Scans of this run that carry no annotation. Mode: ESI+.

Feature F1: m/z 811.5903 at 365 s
184.0733	11
185.0757	2
186.0778	3
339.2914	3
623.5043	72
626.5236	8
764.5405	100
811.5845	50

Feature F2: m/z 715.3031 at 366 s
184.0721	2
252.2698	5
264.2694	56
282.2802	6
490.4905	3
502.5030	12
520.5049	49
538.5273	6
682.5578	100
683.4823	21
700.5738	46

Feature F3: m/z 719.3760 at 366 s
124.9996	3
184.0728	100
185.0756	43
186.0772	20
264.2702	3
520.5098	5
682.5640	12
683.4812	3
700.5740	5
701.5867	8
717.3026	6

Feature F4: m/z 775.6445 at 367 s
124.9998	3
184.0733	86
717.5916	29
758.5712	100
775.6450	3

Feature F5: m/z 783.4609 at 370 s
86.0974	2
125.0001	6
184.0731	100
184.9616	4
185.0757	34
496.3389	2
497.3440	3
722.5604	2
740.5616	3
781.0784	14

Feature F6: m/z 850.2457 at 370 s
184.0736	51
185.0762	12
355.0698	4
371.0996	4
445.1184	2
651.5372	5
665.5532	12
783.5753	100
850.2538	11

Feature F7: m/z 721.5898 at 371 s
184.0734	100
185.0762	17
549.4903	19
690.5433	58
719.2562	3

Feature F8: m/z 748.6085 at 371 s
184.0735	41
185.0756	7
690.5452	4
721.5609	100

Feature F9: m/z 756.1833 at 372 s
184.0728	20
185.0765	2
607.5093	5
690.5477	5
721.5604	100
748.5914	35

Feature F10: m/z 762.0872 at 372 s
184.0737	45
185.0768	14
186.0776	7
760.5802	100

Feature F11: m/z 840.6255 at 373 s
184.0736	5
655.5604	3
699.5360	100
782.5732	19
808.5909	8

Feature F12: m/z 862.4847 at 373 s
184.0735	2
655.5613	2
699.5372	100
759.4268	3
782.5715	10
802.4698	10
840.5586	34

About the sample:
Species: Mus musculus
This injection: genotype: Abca1/Abcg1 double knockout, cone specific; time: 1 year old; material: retinal tissue
Study: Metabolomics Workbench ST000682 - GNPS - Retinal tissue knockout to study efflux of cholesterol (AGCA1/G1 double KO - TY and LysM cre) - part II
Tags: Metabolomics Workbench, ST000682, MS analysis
